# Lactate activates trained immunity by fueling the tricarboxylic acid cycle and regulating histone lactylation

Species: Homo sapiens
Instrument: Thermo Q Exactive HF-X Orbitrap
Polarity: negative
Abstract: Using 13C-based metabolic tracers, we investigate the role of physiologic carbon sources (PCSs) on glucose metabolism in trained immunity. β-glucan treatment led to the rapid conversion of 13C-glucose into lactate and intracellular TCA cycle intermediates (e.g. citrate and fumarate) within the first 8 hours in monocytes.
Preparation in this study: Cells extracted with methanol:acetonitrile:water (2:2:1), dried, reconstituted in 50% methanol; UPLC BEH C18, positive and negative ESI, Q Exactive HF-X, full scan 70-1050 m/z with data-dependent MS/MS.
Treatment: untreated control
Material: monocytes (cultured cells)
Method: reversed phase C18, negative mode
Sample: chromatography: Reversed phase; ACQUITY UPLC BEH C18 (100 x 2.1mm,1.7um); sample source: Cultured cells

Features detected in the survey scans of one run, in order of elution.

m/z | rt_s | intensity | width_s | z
703.5239 | 542 | 1.6e3 | 5 | -
921.4159 | 542 | 1.4e3 | 4 | -
696.3183 | 542 | 3.1e4 | 5 | -
659.2878 | 542 | 5.8e3 | 3 | -
889.7425 | 542 | 5.4e3 | 4 | 1
707.5559 | 542 | 4.1e3 | 4 | -
686.2897 | 542 | 3.4e3 | 4 | -
926.5604 | 542 | 2.3e3 | 7 | -
684.1740 | 542 | 1.7e3 | 4 | -
954.5118 | 542 | 1.6e3 | 2 | -
845.5312 | 542 | 1.3e3 | 4 | -
723.5653 | 542 | 9.7e3 | 3 | 1
817.6071 | 542 | 3.0e3 | 2 | -
754.2786 | 542 | 2.5e3 | 7 | -
713.1369 | 542 | 2.1e3 | 7 | -
849.5014 | 542 | 1.9e3 | 3 | -
916.4890 | 542 | 1.8e3 | 5 | -
986.5403 | 542 | 1.7e3 | 5 | -
685.4871 | 542 | 1.6e3 | 4 | -
694.9616 | 543 | 3.3e3 | 3 | -
882.4839 | 543 | 2.9e3 | 7 | -
657.2719 | 543 | 2.2e3 | 2 | -
810.5342 | 543 | 2.1e3 | 5 | -
733.5520 | 543 | 1.8e3 | 2 | -
909.5136 | 543 | 1.7e3 | 6 | -
778.5659 | 543 | 2.3e3 | 11 | -
703.1816 | 543 | 2.2e3 | 7 | -
912.5137 | 543 | 1.9e3 | 6 | -
863.4499 | 543 | 1.7e3 | 4 | -
996.5620 | 543 | 1.6e3 | 6 | -
674.3362 | 543 | 1.4e3 | 8 | -
657.4957 | 544 | 2.1e4 | 5 | 1
701.4139 | 544 | 1.4e4 | 4 | 1
715.5195 | 544 | 6.0e3 | 4 | 1
700.5076 | 544 | 4.8e3 | 4 | -
683.1704 | 544 | 4.7e3 | 5 | -
1003.7890 | 544 | 4.2e3 | 3 | -
689.4877 | 544 | 4.2e3 | 5 | 1
992.7759 | 544 | 3.8e3 | 6 | -
705.1512 | 544 | 3.5e3 | 4 | -
691.5772 | 544 | 3.4e3 | 5 | -
741.3873 | 544 | 2.9e3 | 2 | -
766.5275 | 544 | 2.3e3 | 4 | -
706.4865 | 544 | 2.2e3 | 2 | -
984.5235 | 544 | 2.0e3 | 7 | -
900.5161 | 544 | 1.9e3 | 3 | -
890.5608 | 544 | 1.8e3 | 9 | -
880.4686 | 544 | 1.8e3 | 8 | -
856.5183 | 544 | 1.6e3 | 3 | -
771.1702 | 544 | 1.3e3 | 3 | -
701.5033 | 544 | 2.3e4 | 5 | 1
687.4698 | 544 | 9.4e3 | 4 | 1
997.7593 | 544 | 7.3e3 | 3 | 1
845.4268 | 544 | 4.8e3 | 3 | -
647.1189 | 544 | 3.8e3 | 6 | -
698.3343 | 544 | 2.4e3 | 8 | -
951.4673 | 544 | 2.3e3 | 8 | -
677.1559 | 544 | 2.3e3 | 5 | -
715.1075 | 544 | 2.2e3 | 4 | -
761.4728 | 544 | 2.1e3 | 7 | -
668.3243 | 544 | 1.9e3 | 6 | -
987.7972 | 544 | 1.8e3 | 7 | -
735.4340 | 544 | 1.8e3 | 4 | -
767.5017 | 545 | 2.6e4 | 4 | 1
777.4387 | 545 | 8.9e3 | 4 | 1
901.2718 | 545 | 3.1e3 | 5 | -
1015.7709 | 545 | 2.6e3 | 7 | -
725.4536 | 545 | 2.2e3 | 4 | -
782.5176 | 545 | 2.2e3 | 5 | -
929.5785 | 545 | 1.7e3 | 9 | -
659.3964 | 545 | 1.0e4 | 4 | 1
1045.7995 | 545 | 3.1e3 | 4 | 1
841.3428 | 545 | 2.5e3 | 3 | -
654.5060 | 545 | 1.9e3 | 6 | -
760.5694 | 545 | 1.8e3 | 8 | -
753.4402 | 546 | 2.5e4 | 3 | 1
751.2518 | 546 | 2.1e4 | 3 | 1
821.4259 | 546 | 1.2e4 | 4 | 1
731.2627 | 546 | 1.1e4 | 3 | 1
664.4697 | 546 | 9.0e3 | 2 | -
819.2389 | 546 | 8.8e3 | 3 | -
665.4855 | 546 | 7.4e3 | 4 | 1
889.4134 | 546 | 4.8e3 | 3 | -
717.3874 | 546 | 3.4e3 | 3 | -
679.0966 | 546 | 3.3e3 | 5 | -
878.5298 | 546 | 2.7e3 | 8 | -
807.5039 | 546 | 2.4e3 | 9 | -
843.4096 | 546 | 2.2e3 | 2 | -
919.5582 | 546 | 1.8e3 | 14 | -
649.1396 | 546 | 1.8e3 | 3 | -
830.5558 | 546 | 1.7e3 | 5 | -
778.5164 | 546 | 1.5e3 | 7 | -
1021.8015 | 547 | 1.1e4 | 3 | 1
979.7896 | 547 | 1.1e4 | 4 | 1
719.4083 | 547 | 1.0e4 | 3 | -
693.3872 | 547 | 1.0e4 | 3 | -
865.4144 | 547 | 9.4e3 | 3 | -
705.4255 | 547 | 7.8e3 | 3 | 1
640.4688 | 547 | 7.2e3 | 3 | -
659.1688 | 547 | 7.0e3 | 5 | -
819.4066 | 547 | 6.5e3 | 3 | -
902.5617 | 547 | 5.7e3 | 4 | 1
1025.4815 | 547 | 5.5e3 | 3 | -
667.5008 | 547 | 4.8e3 | 5 | -
787.3964 | 547 | 4.5e3 | 3 | -
701.4537 | 547 | 4.3e3 | 4 | -
857.5182 | 547 | 4.1e3 | 4 | -
737.4706 | 547 | 4.0e3 | 5 | 1
887.3965 | 547 | 3.3e3 | 3 | -
938.7443 | 547 | 2.6e3 | 3 | -
715.4691 | 547 | 2.5e3 | 4 | -
797.4258 | 548 | 2.4e4 | 3 | 1
973.7603 | 548 | 1.4e4 | 4 | 1
653.3894 | 548 | 1.2e4 | 4 | 1
653.1544 | 548 | 5.3e3 | 4 | -
645.4753 | 548 | 5.1e3 | 3 | -
681.1514 | 548 | 4.8e3 | 4 | 3
918.3921 | 548 | 4.5e3 | 4 | -
797.4731 | 548 | 3.9e3 | 3 | -
727.5052 | 548 | 3.8e3 | 4 | -
733.4567 | 548 | 3.5e3 | 4 | -
972.7633 | 548 | 3.3e3 | 3 | -
821.4745 | 548 | 1.9e3 | 7 | -
1036.6949 | 548 | 1.6e3 | 3 | -
691.1075 | 548 | 3.0e3 | 5 | -
844.4287 | 548 | 2.7e3 | 3 | -
879.5646 | 548 | 2.3e3 | 7 | -
725.2924 | 548 | 1.9e3 | 3 | -
679.4637 | 549 | 1.1e4 | 3 | -
937.7409 | 549 | 3.8e3 | 4 | -
655.4777 | 549 | 2.6e3 | 5 | -
1049.7409 | 549 | 1.4e3 | 5 | -
1041.5511 | 549 | 3.1e3 | 6 | -
799.5544 | 549 | 1.4e3 | 3 | -
691.5776 | 550 | 5.0e3 | 6 | -
672.6086 | 550 | 4.3e3 | 18 | -
740.3059 | 550 | 3.9e3 | 4 | -
663.3137 | 550 | 3.8e3 | 3 | -
898.4798 | 550 | 2.5e3 | 24 | -
813.5536 | 550 | 2.2e3 | 9 | -
986.5411 | 550 | 2.1e3 | 6 | -
645.1485 | 550 | 2.0e3 | 6 | -
673.3214 | 550 | 4.9e3 | 6 | -
680.5026 | 550 | 2.4e3 | 7 | -
974.5687 | 550 | 2.1e3 | 3 | -
703.1815 | 550 | 2.1e3 | 4 | -
1046.7673 | 550 | 2.0e3 | 3 | -
867.5676 | 550 | 2.0e3 | 17 | -
670.3032 | 551 | 3.0e3 | 4 | -
832.4803 | 551 | 2.6e3 | 18 | -
1020.4989 | 551 | 2.6e3 | 3 | -
655.4618 | 551 | 2.3e3 | 5 | -
687.1809 | 551 | 2.1e3 | 10 | -
707.5359 | 551 | 2.0e3 | 2 | -
891.5658 | 551 | 1.8e3 | 6 | -
792.5601 | 551 | 1.6e3 | 3 | -
971.4973 | 551 | 4.3e3 | 8 | -
867.2392 | 551 | 4.2e3 | 3 | -
882.4841 | 551 | 3.5e3 | 16 | -
753.4866 | 552 | 3.0e4 | 4 | 1
731.2629 | 552 | 2.5e4 | 4 | 1
989.7737 | 552 | 2.5e4 | 4 | 1
767.5017 | 552 | 1.5e4 | 4 | 1
799.2513 | 552 | 1.2e4 | 4 | 1
703.4631 | 552 | 1.1e4 | 3 | 1
687.4686 | 552 | 7.3e3 | 5 | -
701.5024 | 552 | 4.9e3 | 5 | -
711.4655 | 552 | 4.7e3 | 4 | -
849.5559 | 552 | 2.6e3 | 5 | -
655.5017 | 552 | 2.3e3 | 7 | -
819.2388 | 552 | 2.5e4 | 3 | 1
677.3914 | 552 | 1.1e4 | 3 | -
741.2209 | 552 | 6.4e3 | 3 | -
685.2833 | 552 | 5.8e3 | 3 | -
663.4658 | 552 | 5.6e3 | 4 | 1
773.2338 | 552 | 5.6e3 | 4 | -
705.2454 | 552 | 5.2e3 | 4 | -
886.5595 | 552 | 5.0e3 | 32 | -
809.2106 | 552 | 3.7e3 | 3 | -
659.3966 | 552 | 3.4e3 | 2 | -
689.4841 | 552 | 3.2e3 | 5 | -
841.2221 | 552 | 3.0e3 | 3 | -
835.5376 | 552 | 2.2e3 | 6 | -
782.5174 | 552 | 2.1e3 | 6 | -
723.5214 | 552 | 1.8e3 | 5 | -
735.4419 | 553 | 1.4e4 | 3 | 1
707.4993 | 553 | 1.3e4 | 4 | 1
887.2273 | 553 | 1.2e4 | 3 | -
643.4473 | 553 | 1.0e4 | 5 | 1
1017.4219 | 553 | 9.1e3 | 2 | -
943.7947 | 553 | 8.8e3 | 14 | 1
995.4412 | 553 | 8.4e3 | 2 | -
671.4028 | 553 | 8.3e3 | 2 | -
713.3191 | 553 | 7.7e3 | 3 | -
720.3334 | 553 | 6.4e3 | 3 | -
906.5812 | 553 | 5.8e3 | 23 | -
888.7193 | 553 | 4.6e3 | 4 | -
890.5613 | 553 | 4.4e3 | 14 | -
971.7302 | 553 | 4.3e3 | 3 | 1
972.4991 | 553 | 3.8e3 | 18 | -
651.1101 | 553 | 3.5e3 | 4 | -
847.5408 | 553 | 3.5e3 | 24 | -
805.4616 | 553 | 3.1e3 | 25 | -
745.3018 | 553 | 2.2e3 | 3 | -
645.3304 | 554 | 2.1e4 | 3 | 1
755.5026 | 554 | 1.2e4 | 10 | 1
679.4077 | 554 | 7.1e3 | 3 | -
1013.7427 | 554 | 7.0e3 | 4 | 1
659.5125 | 554 | 6.3e3 | 14 | -
703.5213 | 554 | 6.1e3 | 4 | 1
641.5221 | 554 | 4.3e3 | 7 | 1
856.5578 | 554 | 3.5e3 | 18 | -
719.5002 | 554 | 3.1e3 | 7 | -
939.7574 | 554 | 2.9e3 | 5 | -
774.4947 | 554 | 2.6e3 | 26 | -
820.5234 | 554 | 2.2e3 | 4 | -
938.5815 | 554 | 2.2e3 | 8 | -
744.9581 | 554 | 4.7e3 | 3 | -
1045.7649 | 554 | 4.7e3 | 19 | -
669.4230 | 555 | 2.4e4 | 3 | 1
731.5005 | 555 | 1.4e4 | 3 | -
791.3022 | 555 | 1.2e4 | 4 | 1
745.3184 | 555 | 8.3e3 | 4 | 1
764.4762 | 555 | 5.6e3 | 37 | -
859.2911 | 555 | 5.6e3 | 4 | -
706.5244 | 555 | 5.3e3 | 13 | -
718.2819 | 555 | 4.6e3 | 3 | -
805.3172 | 555 | 4.5e3 | 4 | 1
655.4059 | 555 | 4.0e3 | 3 | -
784.4846 | 555 | 3.7e3 | 20 | -
679.5204 | 555 | 3.6e3 | 6 | -
927.2766 | 555 | 2.9e3 | 2 | -
924.5670 | 555 | 2.2e3 | 8 | -
762.4934 | 555 | 1.7e3 | 4 | -
696.3184 | 556 | 1.8e4 | 6 | 1
653.5226 | 556 | 1.7e4 | 3 | 1
783.3359 | 556 | 1.6e4 | 5 | 1
968.7928 | 556 | 1.0e4 | 3 | 1
745.5155 | 556 | 4.4e3 | 6 | -
832.2933 | 556 | 3.8e3 | 6 | -
976.4990 | 556 | 3.3e3 | 3 | -
940.7599 | 556 | 2.6e3 | 4 | -
954.5130 | 556 | 2.4e3 | 3 | -
915.7568 | 556 | 1.6e4 | 3 | 1
679.4701 | 556 | 1.4e4 | 3 | 1
671.6050 | 556 | 8.9e3 | 15 | -
693.4854 | 556 | 8.4e3 | 3 | 1
764.3067 | 556 | 7.6e3 | 7 | 1
676.2539 | 556 | 4.2e3 | 8 | -
941.7559 | 556 | 3.0e3 | 5 | -
645.5027 | 556 | 2.2e3 | 6 | -
1020.5256 | 556 | 2.0e3 | 8 | -
968.4982 | 556 | 1.7e3 | 4 | -
963.7585 | 557 | 1.4e4 | 3 | 1
694.3026 | 557 | 8.8e3 | 4 | 1
687.2970 | 557 | 8.7e3 | 3 | -
908.5103 | 557 | 6.3e3 | 18 | -
681.1663 | 557 | 5.0e3 | 17 | -
721.3189 | 557 | 4.8e3 | 3 | -
747.4686 | 557 | 4.2e3 | 5 | -
740.5199 | 557 | 3.8e3 | 26 | -
762.2908 | 557 | 3.6e3 | 2 | -
902.5609 | 557 | 3.3e3 | 6 | -
749.5502 | 557 | 2.4e3 | 5 | -
874.4905 | 557 | 2.2e3 | 15 | -
649.4908 | 557 | 2.2e4 | 4 | 1
727.4693 | 557 | 9.6e3 | 3 | 1
741.4846 | 557 | 6.0e3 | 5 | 1
807.5447 | 557 | 5.4e3 | 20 | -
730.5577 | 557 | 4.2e3 | 26 | -
835.4964 | 557 | 3.8e3 | 14 | -
839.5439 | 557 | 3.4e3 | 4 | -
674.2379 | 557 | 3.0e3 | 3 | -
849.5546 | 557 | 2.5e3 | 6 | -
879.5641 | 557 | 2.3e3 | 6 | -
750.5533 | 557 | 1.8e3 | 6 | -
677.4886 | 557 | 1.7e3 | 2 | -
965.7748 | 558 | 2.9e4 | 4 | 1
729.4851 | 558 | 2.3e4 | 4 | 1
743.4999 | 558 | 1.2e4 | 5 | -
733.4218 | 558 | 4.4e3 | 3 | -
661.4487 | 558 | 3.7e3 | 2 | -
998.5402 | 558 | 2.9e3 | 20 | -
911.5433 | 558 | 2.8e3 | 10 | -
954.7414 | 558 | 1.6e3 | 3 | -
842.4223 | 559 | 2.5e3 | 8 | -
883.4788 | 559 | 1.2e4 | 19 | 1
991.7868 | 559 | 1.2e4 | 14 | 1
692.4410 | 559 | 4.1e3 | 3 | -
919.5578 | 559 | 3.6e3 | 6 | -
889.5510 | 559 | 3.5e3 | 16 | -
707.5361 | 559 | 2.8e3 | 9 | -
791.5478 | 559 | 2.5e3 | 3 | -
844.5602 | 559 | 2.4e3 | 5 | -
738.5127 | 560 | 3.0e4 | 30 | -
896.5617 | 560 | 2.8e4 | 21 | -
1030.5286 | 560 | 2.6e4 | 11 | 1
769.5221 | 560 | 2.0e4 | 18 | 1
731.5538 | 560 | 2.0e4 | 16 | -
816.4939 | 560 | 1.4e4 | 19 | -
972.5636 | 560 | 1.4e4 | 22 | 1
647.5422 | 560 | 1.3e4 | 19 | -
691.5150 | 560 | 1.3e4 | 12 | 1
705.5213 | 560 | 1.3e4 | 19 | -
695.5463 | 560 | 1.2e4 | 13 | -
647.5308 | 560 | 1.0e4 | 15 | 1
976.5584 | 560 | 8.4e3 | 17 | -
689.5267 | 560 | 8.3e3 | 17 | -
834.4936 | 560 | 7.7e3 | 14 | -
717.5386 | 560 | 7.5e3 | 23 | 1
988.5587 | 560 | 7.2e3 | 15 | 1
841.5275 | 560 | 7.1e3 | 23 | 1
885.5291 | 560 | 7.0e3 | 8 | 1
692.5096 | 560 | 6.8e3 | 30 | -
747.4698 | 560 | 6.8e3 | 4 | -
761.5367 | 560 | 6.7e3 | 21 | -
1040.5493 | 560 | 6.4e3 | 20 | 1
833.4902 | 560 | 6.1e3 | 13 | -
995.7791 | 560 | 6.0e3 | 12 | -
773.4927 | 560 | 5.4e3 | 11 | -
917.7725 | 560 | 5.4e3 | 2 | -
874.5233 | 560 | 5.2e3 | 9 | -
793.5087 | 560 | 4.9e3 | 22 | -
803.5487 | 560 | 4.8e3 | 23 | -
806.5014 | 560 | 4.6e3 | 32 | 1
951.4678 | 560 | 4.4e3 | 11 | 1
761.4898 | 560 | 4.2e3 | 24 | -
685.5491 | 560 | 4.0e3 | 18 | -
681.2003 | 560 | 4.0e3 | 12 | -
710.3360 | 560 | 3.9e3 | 3 | -
867.4937 | 560 | 3.7e3 | 14 | -
691.4872 | 560 | 3.7e3 | 7 | -
842.4852 | 560 | 3.5e3 | 3 | -
981.5455 | 560 | 3.5e3 | 12 | -
703.1814 | 560 | 3.4e3 | 8 | -
862.5941 | 560 | 3.2e3 | 18 | -
830.5800 | 560 | 3.0e3 | 7 | -
645.1484 | 560 | 2.9e3 | 9 | -
924.5031 | 560 | 2.8e3 | 4 | -
954.5425 | 560 | 2.7e3 | 8 | -
1044.5437 | 560 | 2.7e3 | 16 | -
867.5690 | 560 | 2.6e3 | 10 | -
870.5578 | 560 | 2.5e3 | 5 | -
681.4860 | 560 | 2.5e3 | 4 | -
831.4458 | 560 | 2.1e3 | 6 | -
735.5681 | 561 | 2.1e4 | 11 | 1
941.7939 | 561 | 1.9e4 | 9 | 1
691.5068 | 561 | 1.4e4 | 22 | 1
952.5146 | 561 | 7.8e3 | 11 | -
721.5526 | 561 | 7.1e3 | 14 | -
953.6032 | 561 | 6.7e3 | 33 | -
752.5306 | 561 | 5.9e3 | 27 | 1
827.5208 | 561 | 5.5e3 | 27 | -
774.4344 | 561 | 5.0e3 | 9 | 1
1019.7691 | 561 | 4.8e3 | 14 | 1
691.4969 | 561 | 4.0e3 | 9 | 1
921.4161 | 561 | 3.8e3 | 14 | -
921.4934 | 561 | 3.6e3 | 14 | -
984.5236 | 561 | 3.3e3 | 14 | -
889.5045 | 561 | 3.2e3 | 7 | -
734.5552 | 561 | 2.9e3 | 10 | -
964.5497 | 562 | 1.1e4 | 14 | -
774.5139 | 562 | 8.9e3 | 30 | -
671.5316 | 562 | 5.9e3 | 14 | 1
812.5505 | 562 | 4.8e3 | 33 | -
928.5747 | 562 | 4.5e3 | 22 | 1
868.5045 | 562 | 4.1e3 | 11 | -
888.5475 | 562 | 4.0e3 | 22 | -
660.5142 | 562 | 3.6e3 | 14 | -
985.8005 | 562 | 3.6e3 | 5 | -
893.5808 | 562 | 3.3e3 | 7 | -
684.4638 | 562 | 3.2e3 | 8 | -
982.8070 | 562 | 3.1e3 | 8 | -
690.5295 | 562 | 5.1e3 | 6 | -
941.5070 | 562 | 4.3e3 | 8 | -
843.5576 | 562 | 4.3e3 | 24 | -
979.4983 | 562 | 3.2e3 | 8 | -
755.4416 | 562 | 2.8e3 | 4 | -
808.5545 | 562 | 2.4e3 | 8 | -
767.5025 | 563 | 1.5e4 | 4 | 1
739.5164 | 563 | 1.4e4 | 32 | -
673.4924 | 563 | 1.3e4 | 5 | 1
657.4963 | 563 | 8.6e3 | 5 | -
685.2792 | 563 | 7.9e3 | 3 | -
751.4713 | 563 | 7.4e3 | 3 | -
988.7618 | 563 | 5.8e3 | 3 | -
781.5122 | 563 | 5.3e3 | 7 | -
905.5286 | 563 | 5.1e3 | 17 | -
841.4813 | 563 | 5.0e3 | 7 | -
853.4299 | 563 | 4.4e3 | 20 | 1
784.5385 | 563 | 4.1e3 | 13 | -
733.5171 | 563 | 3.9e3 | 3 | -
779.5451 | 563 | 3.3e3 | 4 | -
686.5512 | 563 | 2.6e3 | 7 | -
1009.7790 | 563 | 2.2e3 | 6 | -
815.4906 | 564 | 3.0e4 | 26 | -
951.5361 | 564 | 2.2e4 | 17 | -
908.5699 | 564 | 1.8e4 | 16 | 1
786.5141 | 564 | 1.5e4 | 26 | -
885.5549 | 564 | 1.4e4 | 20 | -
